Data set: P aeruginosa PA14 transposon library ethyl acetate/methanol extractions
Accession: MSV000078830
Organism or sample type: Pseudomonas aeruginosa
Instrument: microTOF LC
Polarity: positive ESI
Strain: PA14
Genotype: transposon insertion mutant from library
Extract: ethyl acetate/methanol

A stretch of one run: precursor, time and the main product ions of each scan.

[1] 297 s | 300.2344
**>50%** 298.217; 300.234
**10-50%** 159.069; 172.077; 184.075; 185.083
**<10%** 160.074; 173.083; 186.089; 198.093

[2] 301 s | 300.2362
**>50%** 300.235
**10-50%** 159.069; 172.077; 298.219
**<10%** 160.073; 173.082; 184.077; 185.083; 186.091; 198.090

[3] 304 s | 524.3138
**>50%** 211.135; 357.187; 381.256
**10-50%** 153.119; 169.049; 171.136; 201.006; 305.134; 317.119; 329.133

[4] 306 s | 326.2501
**>50%** 326.248
**10-50%** 159.069; 172.077; 184.076; 198.090; 324.232
**<10%** 160.072; 173.081; 185.084; 199.099

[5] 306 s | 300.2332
**>50%** 300.232
**10-50%** 159.069; 172.077; 184.077; 298.217
**<10%** 160.072; 173.081; 175.059; 185.081; 200.101

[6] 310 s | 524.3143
**>50%** 211.130; 357.192; 381.262
**10-50%** 85.026; 135.116; 159.002; 245.113; 263.045; 268.172; 305.126

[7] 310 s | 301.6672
**>50%** 159.069; 172.078; 175.063
**10-50%** 147.068; 159.148; 174.052; 185.078; 186.058; 264.119; 299.218

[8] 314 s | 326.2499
**>50%** 326.246
**10-50%** 159.067; 172.075; 184.077; 324.233
**<10%** 146.028; 185.083; 186.092; 198.092; 199.104

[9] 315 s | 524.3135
**>50%** 381.264
**10-50%** 169.045; 177.008; 211.134; 221.102; 227.094; 246.033; 287.122; 357.188; 433.246

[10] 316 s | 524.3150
**>50%** 211.131; 357.189; 381.262
**10-50%** 85.028; 245.037; 245.108; 263.117; 331.147; 355.208; 415.238

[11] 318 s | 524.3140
**>50%** 211.134; 357.191; 381.264
**10-50%** 85.026; 153.126; 227.095; 245.110; 263.115; 305.127; 415.234

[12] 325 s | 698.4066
**>50%** 315.106; 409.288; 503.238
**10-50%** 129.048; 169.043; 181.161; 371.227; 537.239; 555.363; 589.318

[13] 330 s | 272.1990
**>50%** 159.068; 184.074
**10-50%** 146.059; 148.043; 158.062; 172.084; 185.079; 188.074; 229.136; 270.188

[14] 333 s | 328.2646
**>50%** 326.250; 328.263
**10-50%** 159.065; 184.073; 185.082
**<10%** 115.010; 160.072; 172.071; 209.083; 255.133

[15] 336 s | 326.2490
**>50%** 326.249
**10-50%** 159.068; 172.075; 184.074; 185.080
**<10%** 173.087; 186.091; 245.100; 271.125; 289.131

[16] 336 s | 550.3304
**>50%** 211.130; 357.189; 407.276
**10-50%** 85.028; 158.996; 187.062; 245.039; 263.047; 271.122; 305.124

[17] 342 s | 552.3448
**>50%** 211.130; 357.189; 385.221; 409.289
**10-50%** 169.046; 181.164; 185.008; 237.120; 239.161; 537.337

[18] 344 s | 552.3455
**>50%** 211.131; 357.192; 409.297
**10-50%** 85.028; 153.125; 181.156; 239.158; 263.042; 286.180; 411.209

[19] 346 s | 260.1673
**>50%** 260.168
**10-50%** 175.064
**<10%** 116.044; 147.070; 160.067; 172.070; 186.063; 188.068; 249.101; 258.176

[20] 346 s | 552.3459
**>50%** 357.189; 409.297
**10-50%** 97.099; 154.131; 187.060; 191.023; 211.130; 239.160; 242.159; 263.050

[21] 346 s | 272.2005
**>50%** 270.187; 272.201
**10-50%** 159.070; 160.074; 172.071; 173.078; 175.063; 184.074; 185.079; 198.089

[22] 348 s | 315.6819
**>50%** 175.065; 189.079; 296.329
**10-50%** 105.070; 134.960; 158.057; 188.070; 249.101; 286.213; 297.337

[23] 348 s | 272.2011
**>50%** 272.202
**10-50%** 159.066; 160.070; 172.071; 177.050; 184.074; 185.082; 188.073; 198.094; 270.180

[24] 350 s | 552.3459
**>50%** 409.293
**10-50%** 185.011; 199.166; 211.133; 239.162; 245.031; 263.045; 299.117; 357.192; 385.216

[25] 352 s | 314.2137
**>50%** 314.216
**10-50%** 160.074; 175.062; 188.077; 296.336; 312.360
**<10%** 177.058; 189.078; 201.069; 272.187

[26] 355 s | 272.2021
**>50%** 159.069; 272.204
**10-50%** 160.071; 172.078; 175.060; 184.074; 185.083; 270.184
**<10%** 169.093; 198.083

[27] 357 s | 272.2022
**>50%** 159.068; 272.202
**10-50%** 172.077; 184.076; 185.081; 270.187
**<10%** 147.068; 168.080; 190.079; 198.098

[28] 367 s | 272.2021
**>50%** 272.202
**10-50%** 159.072; 172.080; 184.073; 185.084; 258.184; 270.183
**<10%** 160.069; 173.070; 255.051

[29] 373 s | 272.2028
**>50%** 272.202
**10-50%** 159.068; 160.074; 172.073; 184.076; 185.084; 270.187
**<10%** 131.072; 186.079; 231.090

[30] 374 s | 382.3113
**>50%** 382.310
**10-50%** 172.079; 380.293
**<10%** 146.073; 147.126; 159.068; 245.044; 258.750; 298.220; 338.259

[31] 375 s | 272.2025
**>50%** 159.067; 270.185; 272.203
**10-50%** 160.076; 172.074; 184.076; 185.086; 186.089
**<10%** 202.083; 270.298

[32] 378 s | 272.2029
**>50%** 272.200
**10-50%** 159.070; 172.075; 184.072; 185.081; 270.189
**<10%** 160.074; 175.054; 186.083; 207.988

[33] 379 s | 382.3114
**>50%** 382.311
**10-50%** 172.078
**<10%** 159.071; 173.078; 185.086; 186.096; 214.127; 286.165; 329.200; 380.292

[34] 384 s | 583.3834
**>50%** 437.322; 583.380
**10-50%** 172.077; 211.128; 239.164; 267.194; 357.187; 377.975; 385.216; 438.323

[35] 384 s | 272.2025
**>50%** 272.203
**10-50%** 159.066; 172.074; 184.074; 185.083; 270.184
**<10%** 160.066; 173.084; 175.071; 188.073

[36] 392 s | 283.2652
**>50%** 186.057
**10-50%** 97.101; 111.079; 150.942; 159.069; 175.062; 188.067; 199.068; 226.095; 272.124

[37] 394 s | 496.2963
**>50%** 496.296
**<10%** 171.013; 175.020; 260.176; 279.246; 286.191; 288.200; 311.135; 325.198; 396.385

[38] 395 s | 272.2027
**>50%** 272.203
**10-50%** 159.067; 172.076; 184.077; 270.185
**<10%** 146.057; 174.090; 185.078; 186.084; 188.063

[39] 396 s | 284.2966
**>50%** 186.053; 284.298
**10-50%** 146.060; 175.065; 188.071; 200.066
**<10%** 88.080; 184.077; 199.068; 230.121

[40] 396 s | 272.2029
**>50%** 272.203
**10-50%** 159.066; 172.077; 184.074; 185.087; 270.185
**<10%** 175.059; 196.996; 198.086; 212.107

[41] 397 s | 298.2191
**>50%** 298.218
**10-50%** 159.068; 168.083; 172.081; 202.086
**<10%** 173.086; 183.062; 184.073; 186.093; 216.118

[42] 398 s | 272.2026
**>50%** 272.202
**10-50%** 159.066; 172.077; 184.077; 185.083; 270.186
**<10%** 168.083; 173.083; 175.066; 228.144

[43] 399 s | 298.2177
**>50%** 298.217
**10-50%** 159.060; 172.072; 173.083; 184.073
**<10%** 130.065; 155.066; 158.064; 198.087; 258.186

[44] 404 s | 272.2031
**>50%** 272.200
**10-50%** 159.070; 172.078; 184.077; 185.082; 186.077; 270.188
**<10%** 170.064; 175.068; 188.071

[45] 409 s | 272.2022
**>50%** 159.066; 272.200
**10-50%** 160.072; 172.079; 173.080; 175.064; 184.075; 185.084; 270.188
**<10%** 168.081

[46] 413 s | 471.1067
**>50%** 172.116
**10-50%** 116.052; 471.107
**<10%** 146.057; 158.064; 173.120; 187.068; 210.070; 286.027; 303.259

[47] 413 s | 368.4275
**>50%** 368.426
**<10%** 106.045; 150.059; 193.850; 268.279; 361.795; 366.002; 366.258

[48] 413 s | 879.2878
**>50%** 471.106
**10-50%** 172.117; 472.107; 473.101
**<10%** 116.053; 173.120; 286.036; 288.027; 347.178; 474.107

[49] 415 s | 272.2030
**>50%** 270.184; 272.202
**10-50%** 159.067; 172.076; 184.071
**<10%** 160.070; 168.083; 173.081; 185.084; 198.089

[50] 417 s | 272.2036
**>50%** 159.070; 184.073; 270.184
**10-50%** 148.066; 160.074; 172.079; 173.080; 185.083; 186.065; 188.080

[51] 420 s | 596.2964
**>50%** 596.290
**10-50%** 129.065; 175.070; 198.088; 217.008; 238.108; 288.188; 309.305; 548.236; 551.314

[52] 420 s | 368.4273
**>50%** 368.424
**10-50%** 83.051; 268.278
**<10%** 177.160; 186.067; 200.075; 238.078; 286.989; 340.312; 350.380

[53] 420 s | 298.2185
**>50%** 298.216
**10-50%** 159.068; 172.080; 185.077; 281.947
**<10%** 160.066; 173.080; 175.070; 210.079; 212.070

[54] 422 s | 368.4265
**>50%** 368.425
**<10%** 123.118; 204.062; 254.186; 268.272; 293.264

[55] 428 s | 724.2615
**>50%** 683.233
**10-50%** 415.114; 667.203; 684.237; 685.235
**<10%** 359.045; 361.048; 399.085; 686.242; 722.363

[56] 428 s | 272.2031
**>50%** 272.203
**10-50%** 159.068; 172.076; 173.085; 184.073; 185.084; 186.091; 270.189
**<10%** 147.068; 160.072

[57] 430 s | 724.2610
**>50%** 683.233
**10-50%** 667.198; 684.239; 685.227; 686.235
**<10%** 359.050; 415.109; 435.117; 668.202; 669.202

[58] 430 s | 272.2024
**>50%** 272.201
**10-50%** 159.066; 160.074; 172.077; 175.064; 184.073; 185.081; 186.086; 270.186
**<10%** 173.086

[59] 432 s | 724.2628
**>50%** 683.229
**10-50%** 667.208; 684.237; 685.231
**<10%** 399.081; 415.109; 433.120; 611.136; 627.175; 686.238

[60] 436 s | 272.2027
**>50%** 270.188; 272.201
**10-50%** 159.064; 160.070; 172.076; 184.076; 185.085
**<10%** 175.062; 186.083; 199.100

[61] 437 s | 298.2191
**>50%** 172.075; 298.216
**10-50%** 159.067; 184.079; 200.112
**<10%** 160.070; 185.077; 198.097; 256.202; 296.208

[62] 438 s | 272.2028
**>50%** 272.202
**10-50%** 159.067; 172.077; 175.064; 184.079; 185.079; 270.188
**<10%** 168.077; 173.083; 186.087

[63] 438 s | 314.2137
**>50%** 314.211
**10-50%** 146.062; 174.059; 175.065; 176.067; 188.074; 312.198
**<10%** 172.081; 189.076; 202.082

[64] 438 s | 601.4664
**>50%** 601.463
**10-50%** 260.165; 261.168; 598.387
**<10%** 213.130; 288.189; 314.212; 519.361; 579.672; 598.873

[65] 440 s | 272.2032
**>50%** 272.200
**10-50%** 159.069; 172.077; 184.076; 185.085; 270.185
**<10%** 168.079; 173.085; 175.064; 186.087

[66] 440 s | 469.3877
**>50%** 469.388
**10-50%** 172.116
**<10%** 109.106; 116.052; 163.153; 183.071; 286.034; 321.313; 408.288; 467.358

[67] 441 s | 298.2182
**>50%** 159.067; 298.219
**10-50%** 172.072; 173.077; 198.968; 212.107
**<10%** 130.066; 170.060; 184.073; 200.103

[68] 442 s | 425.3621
**>50%** 423.323; 425.358
**<10%** 161.084; 171.013; 183.105; 335.193; 383.160; 393.275; 403.267; 422.366

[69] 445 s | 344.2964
**>50%** 344.294
**10-50%** 328.263; 329.268
**<10%** 160.074; 183.183; 229.145; 240.233; 328.354; 330.266; 342.246

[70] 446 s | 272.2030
**>50%** 159.067; 272.200
**10-50%** 160.069; 172.076; 175.055; 184.075; 185.083; 186.089; 270.185
**<10%** 146.064

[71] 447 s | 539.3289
**>50%** 497.279
**10-50%** 270.202; 441.227; 498.271
**<10%** 202.118; 211.143; 258.144; 349.176; 499.305; 537.385

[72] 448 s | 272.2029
**>50%** 159.068; 272.202
**10-50%** 172.075; 184.075; 185.081; 186.091; 270.188
**<10%** 146.057; 160.074; 198.089

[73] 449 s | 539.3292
**>50%** 537.396
**10-50%** 272.204; 497.274
**<10%** 211.097; 258.145; 284.161; 287.188; 288.200; 340.336; 498.247

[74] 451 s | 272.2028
**>50%** 272.200
**10-50%** 159.068; 172.078; 184.076; 185.081; 270.187
**<10%** 160.072; 175.063; 186.091; 226.164

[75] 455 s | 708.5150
**>50%** 495.265; 551.324; 607.394
**10-50%** 383.150; 439.202; 496.272; 552.318; 608.399; 663.456; 664.461

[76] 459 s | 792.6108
**>50%** 130.159
**10-50%** 131.169; 334.226
**<10%** 136.110; 157.120; 260.177; 330.206; 383.247; 554.373; 686.440

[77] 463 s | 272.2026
**>50%** 272.203
**10-50%** 159.067; 172.080; 184.074; 185.083; 186.094; 270.189
**<10%** 175.062; 227.239; 228.153

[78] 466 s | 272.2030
**>50%** 272.204
**10-50%** 159.067; 172.075; 173.078; 184.077; 185.082; 270.186
**<10%** 186.090; 188.090; 212.154

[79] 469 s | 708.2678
**>50%** 667.236; 669.233
**10-50%** 333.060; 433.115; 651.200; 668.241; 670.242
**<10%** 317.044; 383.089; 611.166

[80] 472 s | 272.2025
**>50%** 272.200
**10-50%** 159.068; 172.076; 184.075; 185.081; 186.088; 270.189
**<10%** 173.085; 175.059; 187.103

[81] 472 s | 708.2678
**>50%** 667.240; 669.235
**10-50%** 260.166; 299.023; 315.052; 383.083; 651.197; 652.196; 668.239; 670.239

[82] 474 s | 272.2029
**>50%** 272.203
**10-50%** 159.070; 172.075; 173.086; 184.074; 185.089; 270.188
**<10%** 130.065; 168.075; 175.071

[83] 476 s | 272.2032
**>50%** 159.064; 184.074; 270.186
**10-50%** 160.074; 172.073; 174.083; 175.058; 185.080; 198.094; 199.094

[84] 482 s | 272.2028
**>50%** 159.067; 272.202
**10-50%** 172.076; 184.076; 185.086; 270.185
**<10%** 175.062; 191.065; 198.097; 210.079

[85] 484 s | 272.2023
**>50%** 272.198
**10-50%** 159.068; 172.076; 175.062; 184.074; 185.078; 270.186
**<10%** 160.070; 168.116; 186.090

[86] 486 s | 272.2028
**>50%** 159.068; 270.187; 272.201
**10-50%** 172.075; 175.067; 184.075; 185.083; 188.063
**<10%** 160.069; 167.068

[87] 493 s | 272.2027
**>50%** 272.202
**10-50%** 159.071; 160.068; 168.080; 172.074; 173.074; 175.066; 184.075; 185.081; 270.183

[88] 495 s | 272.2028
**>50%** 159.068; 270.185; 272.202
**10-50%** 172.073; 184.072; 185.079
**<10%** 168.077; 173.083; 186.090; 198.088

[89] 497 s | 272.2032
**>50%** 272.200
**10-50%** 159.068; 172.075; 184.074; 185.085; 270.189
**<10%** 160.077; 173.084; 175.069; 199.094

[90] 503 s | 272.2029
**>50%** 272.201
**10-50%** 159.070; 160.072; 172.073; 184.077; 185.084; 270.184
**<10%** 173.087; 186.094; 198.094

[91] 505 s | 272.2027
**>50%** 272.201
**10-50%** 159.066; 172.078; 173.080; 184.075; 185.082; 270.187
**<10%** 160.066; 186.085; 198.089

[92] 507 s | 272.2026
**>50%** 272.201
**10-50%** 159.068; 172.075; 173.080; 184.075; 185.084; 270.187
**<10%** 160.073; 186.087; 187.091

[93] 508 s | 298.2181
**>50%** 298.218
**10-50%** 159.065; 172.075; 184.068
**<10%** 174.080; 186.101; 197.120; 224.117; 237.145; 282.182

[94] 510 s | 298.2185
**>50%** 298.216
**10-50%** 172.077; 173.086; 184.072
**<10%** 91.054; 132.036; 159.077; 160.074; 198.088; 199.094

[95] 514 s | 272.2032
**>50%** 272.204
**10-50%** 159.072; 172.073; 173.078; 184.077; 185.084; 270.187
**<10%** 160.074; 174.052; 187.089

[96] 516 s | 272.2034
**>50%** 159.071; 272.200
**10-50%** 120.040; 160.074; 172.077; 173.082; 184.076; 185.086; 270.182
**<10%** 175.054

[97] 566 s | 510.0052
**>50%** 87.003; 88.023; 96.008; 97.024; 120.042; 141.959; 159.968; 510.001
**10-50%** 113.967; 158.002
